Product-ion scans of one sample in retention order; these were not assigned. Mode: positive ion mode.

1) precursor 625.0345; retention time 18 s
m/z	Abund
477.9911	5
540.0065	11
622.0291	100
623.0317	19

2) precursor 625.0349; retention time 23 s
m/z	Abund
477.9903	4
540.0059	12
622.0289	100
623.0324	19

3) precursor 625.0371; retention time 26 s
m/z	Abund
477.9901	5
540.0075	12
622.0287	100
623.0313	18

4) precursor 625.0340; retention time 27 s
m/z	Abund
477.9885	4
540.0065	11
622.0290	100
623.0314	18

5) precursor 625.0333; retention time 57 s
m/z	Abund
477.9894	4
540.0060	12
622.0286	100
623.0318	19

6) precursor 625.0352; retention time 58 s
m/z	Abund
477.9901	4
540.0057	12
558.0167	4
622.0287	100
623.0318	19

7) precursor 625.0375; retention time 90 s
m/z	Abund
477.9893	4
540.0070	12
622.0287	100
623.0311	19

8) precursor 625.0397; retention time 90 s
m/z	Abund
477.9895	5
540.0062	12
558.0177	4
622.0287	100
623.0324	18

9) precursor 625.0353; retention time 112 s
m/z	Abund
477.9892	4
540.0064	11
558.0174	4
622.0290	100
623.0320	19

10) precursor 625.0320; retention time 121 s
m/z	Abund
477.9907	4
540.0068	12
622.0291	100
623.0312	19

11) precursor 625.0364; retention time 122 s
m/z	Abund
477.9893	4
540.0065	12
558.0172	4
622.0284	100
623.0316	18

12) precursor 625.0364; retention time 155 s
m/z	Abund
477.9899	4
540.0056	11
622.0290	100
623.0314	18

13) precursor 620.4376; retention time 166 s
m/z	Abund
168.0031	4
269.9372	5
277.2159	5
289.9459	8
291.9399	4
331.9549	12
333.9497	5
351.9607	12
353.9576	6
393.9703	27
413.9801	18
415.9745	14
455.9887	21
457.9855	8
475.9951	24
477.9898	48
478.9915	5
540.0066	100
541.0117	11
558.0179	35
559.0215	6

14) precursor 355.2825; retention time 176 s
m/z	Abund
83.0848	6
355.2814	100

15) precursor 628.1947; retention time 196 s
m/z	Abund
149.0455	7
167.0568	8
223.0642	52
224.0638	12
225.0438	19
266.9995	13
281.0515	14
285.0101	32
286.0106	9
297.0817	9
299.0620	41
300.0642	12
341.0174	12
355.0707	100
356.0708	37
357.0691	22
359.0277	20
360.0285	7
371.1015	26
372.1013	8
373.0936	7
429.0885	10

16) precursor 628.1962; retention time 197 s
m/z	Abund
73.0473	11
149.0443	7
167.0567	8
223.0644	54
224.0643	11
225.0439	19
226.0450	6
267.0007	15
281.0520	19
285.0104	38
286.0109	8
299.0633	39
300.0621	12
341.0198	13
355.0701	100
356.0710	37
357.0681	19
359.0281	19
371.1025	21
372.1035	7
373.0918	6
429.0866	8

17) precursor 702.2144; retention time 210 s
m/z	Abund
149.0452	8
167.0557	9
223.0641	45
224.0656	9
225.0440	17
266.9987	11
281.0512	17
285.0099	24
286.0096	8
297.0823	10
299.0627	47
300.0650	8
341.0181	21
355.0701	100
356.0705	34
357.0681	21
359.0297	33
360.0311	13
371.1015	24
372.1028	8
429.0886	23
430.0915	11

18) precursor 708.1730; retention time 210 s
m/z	Abund
223.0638	41
224.0632	20
225.0627	25
283.0492	22
285.0128	33
286.0102	19
287.0076	19
299.0608	33
300.0638	25
301.0597	34
343.0168	26
355.0698	44
356.0699	68
357.0697	100
358.0701	78
359.0689	33
361.0292	57
362.0292	28
373.1001	27
432.0902	23
433.0858	19
708.1719	86

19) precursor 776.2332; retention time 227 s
m/z	Abund
223.0630	28
225.0454	9
267.0013	8
281.0520	21
285.0138	17
297.0828	9
299.0618	45
341.0157	11
355.0685	100
356.0736	34
357.0649	18
359.0306	36
360.0286	11
361.0260	12
371.1004	46
372.1020	15
373.0979	9
415.0371	6
429.0921	24
430.0904	19
431.0875	7
445.1266	9

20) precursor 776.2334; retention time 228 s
m/z	Abund
167.0568	8
223.0643	31
224.0659	7
225.0447	13
267.0002	10
281.0519	17
285.0099	21
297.0844	10
299.0624	46
300.0638	12
341.0189	15
355.0707	100
356.0709	31
357.0674	20
359.0297	33
360.0288	12
371.1013	33
372.1016	12
373.0957	8
429.0886	20
430.0902	9
445.1188	9

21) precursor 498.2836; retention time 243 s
m/z	Abund
385.1555	9
441.2173	100
442.2180	21
498.2838	97

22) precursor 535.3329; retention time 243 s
m/z	Abund
251.0478	30
282.2792	9
283.2833	6
307.1103	59
308.1106	8
363.1726	100
364.1768	25
419.2309	20
420.2455	6
457.3470	5
475.2948	9
497.2800	44
498.2826	5

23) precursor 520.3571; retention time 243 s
m/z	Abund
190.9040	66
209.1182	42
307.1091	99
363.1690	100
364.1698	82

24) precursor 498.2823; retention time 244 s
m/z	Abund
441.2166	73
442.2201	12
498.2808	100

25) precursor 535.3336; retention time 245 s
m/z	Abund
251.0491	24
252.0488	5
281.2956	8
282.2811	36
299.3093	9
307.1084	54
308.1124	18
318.7963	7
363.1737	100
363.7920	7
364.1765	27
381.7954	4
408.7910	7
419.2364	29
420.2367	16
426.8021	4
441.2208	10
453.7779	4
457.3468	7
475.2954	4
497.2784	45
498.2898	9

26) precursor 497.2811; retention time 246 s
m/z	Abund
252.0477	6
307.1119	6
308.1125	11
318.7879	10
319.7948	8
336.8029	10
343.8232	5
363.7890	6
365.1826	9
408.7886	4
426.7905	5
441.2149	30
442.2213	8
443.2249	6
494.5674	8
495.2632	6
495.5649	5
497.2784	100

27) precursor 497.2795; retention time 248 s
m/z	Abund
309.1207	6
318.7928	6
381.8012	6
441.2199	23
442.2136	7
494.5672	10
495.5618	6
497.2781	100

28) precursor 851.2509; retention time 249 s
m/z	Abund
149.0467	7
223.0633	21
225.0460	11
266.9982	7
281.0489	14
285.0117	17
297.0818	11
299.0616	25
300.0666	11
341.0165	16
355.0700	100
356.0695	40
357.0708	27
359.0265	28
360.0322	12
361.0244	7
371.1004	54
372.1026	15
373.0887	9
429.0901	19
430.0918	12
445.1177	18

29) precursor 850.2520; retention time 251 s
m/z	Abund
73.0477	6
167.0557	6
223.0643	21
225.0431	10
281.0531	13
285.0114	13
297.0843	9
299.0620	34
300.0632	8
341.0193	11
355.0700	100
356.0711	34
357.0689	21
359.0293	32
360.0288	8
361.0285	6
371.1019	40
372.1024	11
373.0932	7
429.0885	25
430.0889	9
445.1200	11

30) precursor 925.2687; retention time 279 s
m/z	Abund
223.0623	12
225.0467	8
267.0022	9
281.0527	11
285.0083	15
297.0850	9
299.0627	34
300.0636	9
341.0174	23
355.0685	100
356.0731	33
357.0684	18
359.0312	22
360.0238	9
371.1029	54
372.0998	15
373.0941	19
429.0915	21
430.0872	15
431.0872	15
445.1179	18
922.0100	8

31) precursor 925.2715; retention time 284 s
m/z	Abund
73.0472	10
223.0643	21
281.0533	19
285.0095	13
299.0621	36
300.0634	12
341.0182	17
355.0710	100
356.0724	38
357.0666	24
359.0270	29
360.0325	8
361.0235	7
371.1004	46
372.1050	17
373.0905	7
429.0905	39
430.0890	14
431.0957	8
445.1180	16
446.1216	7
922.0093	12

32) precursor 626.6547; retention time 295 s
m/z	Abund
140.0696	6
355.0704	9
395.9731	4
413.9835	5
456.9879	4
478.9899	4
540.0087	6
541.0075	17
542.0170	7
560.0272	4
622.9606	6
623.0308	100
623.9575	4
624.0344	83
625.0340	9

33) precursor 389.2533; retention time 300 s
m/z	Abund
149.0240	5
223.0630	6
225.0447	6
387.2397	26
389.2496	100

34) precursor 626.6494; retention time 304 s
m/z	Abund
190.9039	4
269.9404	4
299.0624	5
355.0682	4
456.9892	5
541.0114	12
542.0110	7
560.0247	5
622.0250	6
623.0318	100
624.0315	72
625.0390	8

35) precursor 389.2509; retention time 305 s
m/z	Abund
115.9620	5
225.0438	4
387.2397	15
389.2524	100

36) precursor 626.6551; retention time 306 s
m/z	Abund
190.9024	4
285.0104	8
331.9564	5
355.0718	7
476.9970	5
477.9946	5
478.9974	7
541.0128	15
559.0171	4
623.0328	100
624.0312	79
625.0388	10

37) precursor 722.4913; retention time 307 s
m/z	Abund
439.2030	10
495.2684	55
496.2710	20
551.3282	65
552.3345	25
553.3297	5
607.3909	66
608.3957	30
609.3958	6
663.4529	49
664.4541	25
685.4365	100
686.4386	28

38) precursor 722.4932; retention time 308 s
m/z	Abund
439.2013	10
440.2098	4
495.2685	67
496.2698	21
551.3276	68
552.3328	25
553.3305	7
607.3888	55
608.3966	29
609.3985	9
663.4572	41
664.4561	24
665.4678	5
685.4376	100
686.4377	31

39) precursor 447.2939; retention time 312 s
m/z	Abund
118.0880	4
148.0667	5
445.2780	27
445.3219	9
447.2926	100

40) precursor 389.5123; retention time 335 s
m/z	Abund
299.0669	22
387.2345	100

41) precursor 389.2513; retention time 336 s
m/z	Abund
387.2349	21
389.2519	100

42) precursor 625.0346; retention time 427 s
m/z	Abund
540.0066	12
622.0286	100
623.0319	19

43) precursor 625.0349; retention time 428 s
m/z	Abund
477.9900	4
540.0066	11
622.0292	100
623.0323	19

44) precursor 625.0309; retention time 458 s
m/z	Abund
477.9903	4
540.0065	11
622.0290	100
623.0316	19

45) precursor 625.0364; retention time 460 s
m/z	Abund
477.9899	4
540.0065	12
622.0292	100
623.0318	18

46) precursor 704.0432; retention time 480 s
m/z	Abund
582.0206	5
602.0231	19
622.0278	5
644.0110	100
645.0135	17

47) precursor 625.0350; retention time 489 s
m/z	Abund
540.0063	11
622.0287	100
623.0316	18

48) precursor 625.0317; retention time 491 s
m/z	Abund
477.9906	4
540.0062	11
622.0287	100
623.0313	19

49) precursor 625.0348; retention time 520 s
m/z	Abund
477.9901	5
540.0062	12
622.0292	100
623.0312	18

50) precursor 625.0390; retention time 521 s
m/z	Abund
477.9895	5
540.0072	11
622.0287	100
623.0314	19

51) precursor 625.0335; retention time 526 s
m/z	Abund
477.9906	4
540.0070	11
622.0287	100
623.0315	19

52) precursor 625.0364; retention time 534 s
m/z	Abund
477.9888	5
540.0072	13
622.0291	100
623.0323	18

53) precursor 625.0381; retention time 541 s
m/z	Abund
477.9897	5
540.0065	11
622.0288	100
623.0325	18

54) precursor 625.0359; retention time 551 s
m/z	Abund
477.9901	4
540.0069	11
622.0289	100
623.0314	18

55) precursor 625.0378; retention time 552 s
m/z	Abund
477.9903	4
540.0067	12
622.0287	100
623.0314	18

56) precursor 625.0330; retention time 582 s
m/z	Abund
477.9905	5
540.0067	12
622.0292	100
623.0317	18

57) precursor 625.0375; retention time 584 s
m/z	Abund
477.9903	4
540.0060	11
622.0290	100
623.0317	19

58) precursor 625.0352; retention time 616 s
m/z	Abund
477.9913	4
540.0067	12
622.0288	100
623.0321	18

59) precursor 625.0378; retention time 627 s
m/z	Abund
477.9899	4
540.0064	11
622.0289	100
623.0320	18

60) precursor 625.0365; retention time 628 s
m/z	Abund
477.9905	4
540.0065	11
622.0286	100
623.0319	18

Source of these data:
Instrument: maXis
Run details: run type: blank
Study: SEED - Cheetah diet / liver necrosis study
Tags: cheetah, liver, diet, food, fecal
Accession: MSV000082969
